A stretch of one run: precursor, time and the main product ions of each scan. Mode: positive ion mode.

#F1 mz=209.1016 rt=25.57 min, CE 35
peak_mz RelativeIntensity
148.940 6
153.045 5
162.893 100
165.120 6
168.029 17
177.029 13
181.057 19
191.026 60
192.064 17
192.976 17
200.244 4

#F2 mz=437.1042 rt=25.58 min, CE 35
peak_mz RelativeIntensity
244.106 4
261.043 100
273.966 18
275.166 13
289.048 8
290.085 11
307.140 8
308.231 6
310.271 6
315.988 6
390.930 89
392.039 10
401.253 6
406.387 4
418.322 14
419.147 15

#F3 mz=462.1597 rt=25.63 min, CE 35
peak_mz RelativeIntensity
166.000 31
444.230 100

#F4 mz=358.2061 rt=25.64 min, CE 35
peak_mz RelativeIntensity
151.005 100
294.953 6
313.022 15
340.705 5

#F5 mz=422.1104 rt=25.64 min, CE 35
peak_mz RelativeIntensity
170.931 34
245.026 17
259.982 100
404.161 9

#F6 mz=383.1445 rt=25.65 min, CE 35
peak_mz RelativeIntensity
203.026 10
217.121 7
221.001 15
227.114 6
245.073 8
263.096 65
347.139 15
348.261 6
365.158 100

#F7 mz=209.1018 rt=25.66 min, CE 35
peak_mz RelativeIntensity
145.028 10
153.011 8
162.878 100
167.913 24
177.088 16
181.142 7
190.990 49
192.005 25
192.983 15

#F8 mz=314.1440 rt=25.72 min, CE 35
peak_mz RelativeIntensity
134.939 39
296.732 100

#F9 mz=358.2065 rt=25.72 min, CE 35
peak_mz RelativeIntensity
151.016 100
313.127 10

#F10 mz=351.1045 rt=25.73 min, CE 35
peak_mz RelativeIntensity
105.967 8
148.012 6
168.118 6
175.072 13
176.084 37
188.097 52
189.107 14
208.990 46
215.134 6
219.012 100
221.050 5
227.183 6
231.925 10
232.996 5
234.968 6
253.079 71
263.209 11
268.213 7
291.122 12
303.005 9
304.970 83
307.113 66
315.089 5
317.178 8
321.208 14
332.147 36
333.079 60
344.775 5

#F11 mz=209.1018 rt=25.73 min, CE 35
peak_mz RelativeIntensity
144.961 6
149.012 4
162.939 100
168.006 16
177.041 10
181.040 8
190.995 54
192.031 32
192.990 9

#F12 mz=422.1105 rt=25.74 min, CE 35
peak_mz RelativeIntensity
170.975 34
245.090 20
259.991 100
404.223 10

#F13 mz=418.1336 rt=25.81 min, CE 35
peak_mz RelativeIntensity
134.102 4
152.084 13
170.082 24
332.181 28
338.204 8
356.177 38
374.310 100
400.208 57

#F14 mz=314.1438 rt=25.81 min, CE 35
peak_mz RelativeIntensity
134.921 46
296.155 30
296.819 100

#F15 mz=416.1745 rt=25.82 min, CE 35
peak_mz RelativeIntensity
162.929 6
166.058 19
320.193 12
320.873 64
338.346 29
339.022 100
397.451 4
398.766 13

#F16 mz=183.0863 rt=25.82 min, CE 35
peak_mz RelativeIntensity
69.018 4
128.914 10
141.935 16
146.968 52
164.962 100

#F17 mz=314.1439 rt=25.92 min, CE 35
peak_mz RelativeIntensity
134.951 50
296.218 35
296.961 100

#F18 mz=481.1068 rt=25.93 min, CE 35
peak_mz RelativeIntensity
352.064 100
463.262 7

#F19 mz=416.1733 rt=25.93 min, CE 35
peak_mz RelativeIntensity
162.905 5
166.059 18
320.314 15
320.955 47
338.837 100
398.110 12
398.887 6

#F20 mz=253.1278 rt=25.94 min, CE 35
peak_mz RelativeIntensity
72.971 8
84.961 9
90.962 10
120.117 16
127.029 17
144.979 37
151.064 14
163.042 100
166.071 6
169.022 12
178.027 5
181.974 7
197.009 5
199.173 25
207.119 47
211.161 6
211.859 8
216.860 28
225.045 20
235.062 76
236.045 10

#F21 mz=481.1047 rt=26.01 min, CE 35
peak_mz RelativeIntensity
352.070 100
463.172 8

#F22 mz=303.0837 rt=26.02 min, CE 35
peak_mz RelativeIntensity
139.991 10
141.026 12
177.207 6
182.138 14
185.150 17
199.017 6
213.100 6
221.276 13
225.175 5
228.278 12
229.019 5
239.214 6
241.107 7
242.144 6
243.174 6
244.164 5
245.290 6
247.213 6
256.241 8
257.035 41
261.279 5
262.024 14
267.267 6
271.148 8
275.267 12
284.219 38
285.097 100
287.177 18

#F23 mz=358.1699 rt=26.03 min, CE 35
peak_mz RelativeIntensity
149.974 10
151.005 17
196.132 5
209.038 13
226.253 6
258.217 18
259.017 12
293.367 4
294.888 100
312.023 8
312.924 7
314.275 4
340.074 12
340.743 59
348.927 4

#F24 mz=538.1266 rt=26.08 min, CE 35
peak_mz RelativeIntensity
231.063 7
306.128 11
317.164 6
334.013 100
409.089 71
520.245 11

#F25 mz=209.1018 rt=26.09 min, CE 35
peak_mz RelativeIntensity
145.015 8
162.947 100
165.070 4
167.009 7
167.934 22
176.960 19
181.037 11
191.013 51
191.996 22
193.016 11

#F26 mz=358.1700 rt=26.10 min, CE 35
peak_mz RelativeIntensity
114.944 9
150.082 6
151.080 14
196.107 7
208.864 20
225.856 8
240.844 7
258.149 22
258.821 43
283.321 5
295.104 100
312.312 4
314.295 5

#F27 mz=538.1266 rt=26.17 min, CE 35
peak_mz RelativeIntensity
231.019 6
306.044 11
317.171 7
334.054 100
409.102 75
520.201 11

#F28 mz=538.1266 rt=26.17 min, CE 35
peak_mz RelativeIntensity
231.105 7
306.031 10
307.167 5
317.066 4
334.086 100
335.129 40
409.114 82
410.131 35
520.251 10
521.222 7

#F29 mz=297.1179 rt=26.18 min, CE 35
peak_mz RelativeIntensity
117.061 5
129.911 9
134.821 74
154.103 5
160.971 11
163.030 10
174.826 6
194.207 5
195.105 10
200.981 5
214.107 7
223.773 9
227.070 7
233.238 8
237.200 17
238.074 6
239.159 21
241.151 13
250.203 16
251.149 23
253.100 8
255.131 9
256.000 5
261.079 16
269.321 5
278.341 36
279.210 100
288.762 20

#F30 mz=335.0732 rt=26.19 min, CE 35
peak_mz RelativeIntensity
172.051 100
173.086 18
289.092 6
307.132 9
317.142 15

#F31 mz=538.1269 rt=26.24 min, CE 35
peak_mz RelativeIntensity
231.060 6
306.072 10
307.096 5
317.050 4
334.045 100
335.064 46
409.072 76
410.109 42
520.176 9
521.242 8

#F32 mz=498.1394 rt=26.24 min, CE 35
peak_mz RelativeIntensity
275.999 26
335.970 31
337.042 4
360.036 5
378.028 15
438.026 100

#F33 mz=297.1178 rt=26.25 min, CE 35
peak_mz RelativeIntensity
88.933 30
121.027 11
133.134 22
134.950 58
163.110 13
165.206 13
168.046 6
175.061 10
188.197 8
206.243 7
220.098 6
233.196 7
235.005 10
239.274 31
240.304 10
242.983 7
249.977 10
251.064 30
261.264 16
262.804 22
267.215 9
269.267 14
278.215 20
279.218 100
280.166 9
281.342 9
287.804 10
288.752 12

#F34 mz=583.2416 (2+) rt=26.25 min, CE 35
peak_mz RelativeIntensity
287.090 19
301.447 18
307.253 22
333.837 60
338.221 34
357.421 42
361.246 37
375.220 19
394.821 30
402.297 25
420.957 48
436.301 18
449.606 34
471.792 18
474.415 21
518.294 48
529.360 21
538.573 16
543.029 41
552.478 21
564.546 21
565.381 80
573.813 100
575.096 24
630.203 18
664.523 30
763.668 35
980.047 25

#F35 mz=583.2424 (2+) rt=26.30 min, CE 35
peak_mz RelativeIntensity
253.072 21
306.086 26
334.055 62
335.110 21
360.803 31
367.679 45
402.319 33
409.165 23
411.727 39
421.107 22
423.281 31
450.244 70
483.056 26
484.449 29
490.428 34
514.444 20
515.304 27
523.319 47
543.334 28
561.831 20
564.497 48
565.354 100
566.174 34
574.221 22
664.511 53
665.452 21
729.719 26
831.097 29

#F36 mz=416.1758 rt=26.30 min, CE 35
peak_mz RelativeIntensity
320.282 15
320.962 45
338.303 14
339.040 100
398.721 10

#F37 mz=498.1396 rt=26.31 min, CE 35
peak_mz RelativeIntensity
275.990 28
335.967 31
378.021 15
438.106 100

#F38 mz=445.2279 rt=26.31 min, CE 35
peak_mz RelativeIntensity
167.076 42
203.023 8
230.024 11
237.905 9
281.094 7
281.953 13
283.144 35
312.184 10
325.979 8
330.204 7
334.191 51
340.906 14
354.370 9
365.058 9
366.133 11
372.106 11
387.263 7
400.277 13
401.398 21
408.028 32
409.118 23
413.801 9
417.355 64
427.279 100
428.150 7
433.434 9
435.986 19
436.673 7

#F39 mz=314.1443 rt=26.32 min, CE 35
peak_mz RelativeIntensity
121.065 9
134.946 25
151.885 5
296.208 33
296.965 100

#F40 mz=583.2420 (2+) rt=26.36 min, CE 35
peak_mz RelativeIntensity
218.048 21
306.203 34
331.123 17
334.024 58
335.196 40
353.047 23
360.901 76
383.879 31
384.981 26
393.163 16
403.258 32
410.733 17
420.255 19
432.614 28
450.356 100
451.136 66
460.715 28
468.449 30
484.903 24
494.893 20
523.573 29
547.316 20
564.738 43
565.497 59
664.453 19
757.820 18
780.166 18
800.978 26

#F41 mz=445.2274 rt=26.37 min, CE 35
peak_mz RelativeIntensity
167.055 9
183.087 7
212.269 10
281.171 10
282.205 10
283.189 45
294.102 9
297.944 7
310.239 9
311.217 16
324.322 7
330.154 20
334.281 21
339.100 7
356.663 8
365.225 7
391.421 6
393.975 8
399.035 6
400.198 17
408.266 19
409.106 9
414.182 7
414.788 7
417.337 25
426.442 51
427.223 100
428.973 9

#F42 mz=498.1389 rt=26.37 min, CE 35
peak_mz RelativeIntensity
275.996 25
335.987 30
360.025 4
378.084 15
438.004 100

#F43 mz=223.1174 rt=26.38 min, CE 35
peak_mz RelativeIntensity
144.881 12
162.934 100
205.170 8
207.065 14

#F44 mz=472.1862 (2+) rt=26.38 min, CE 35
peak_mz RelativeIntensity
250.075 5
360.998 100
499.079 7

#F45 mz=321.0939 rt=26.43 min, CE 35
peak_mz RelativeIntensity
127.048 12
129.868 6
156.897 7
159.031 45
163.052 15
203.220 8
205.041 17
215.057 12
219.140 18
222.839 10
230.933 30
233.088 5
236.158 53
237.080 4
243.157 8
248.159 4
261.047 53
264.294 7
269.252 9
273.060 9
274.929 100
283.096 11
285.017 18
286.325 7
293.935 11
303.210 78

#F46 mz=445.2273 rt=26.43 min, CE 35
peak_mz RelativeIntensity
167.015 15
203.172 14
231.044 15
279.856 11
282.150 30
283.063 24
304.017 17
312.048 17
323.402 22
330.224 14
333.373 27
334.145 44
338.660 20
361.419 18
365.278 30
371.030 16
385.018 11
388.949 23
399.134 13
400.335 11
401.361 49
409.274 22
426.240 32
427.225 100
428.297 12
431.918 15
435.741 29
437.349 25

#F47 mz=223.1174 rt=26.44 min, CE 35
peak_mz RelativeIntensity
144.997 15
162.852 100
176.993 5
205.112 14
207.078 20
208.902 4

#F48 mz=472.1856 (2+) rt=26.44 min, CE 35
peak_mz RelativeIntensity
250.130 4
360.998 100
361.786 4
499.204 9

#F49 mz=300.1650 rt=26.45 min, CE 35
peak_mz RelativeIntensity
120.948 100
137.975 13
246.181 6
286.077 5

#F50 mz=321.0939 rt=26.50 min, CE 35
peak_mz RelativeIntensity
148.909 7
158.080 16
158.999 22
162.999 28
182.916 7
187.099 11
199.902 12
203.772 16
204.995 8
208.816 8
210.140 12
218.860 24
230.857 7
233.035 7
236.223 25
243.107 7
245.017 7
246.185 8
256.824 10
261.034 54
270.136 6
273.210 13
275.187 100
285.005 8
291.131 8
292.250 6
303.191 92
312.057 6

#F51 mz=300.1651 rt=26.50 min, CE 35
peak_mz RelativeIntensity
103.019 5
121.051 100
138.007 9
282.023 17
282.752 40

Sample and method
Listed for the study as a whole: Petroselinum crispum, blank sample
MS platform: LTQ-FT (Thermo Fisher Scientific)
This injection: organism: Petroselinum crispum; cultivar: Paramount; treatment: cultivation shelf grown; tissue: shoot
Project: LC-MS analysis of parsley
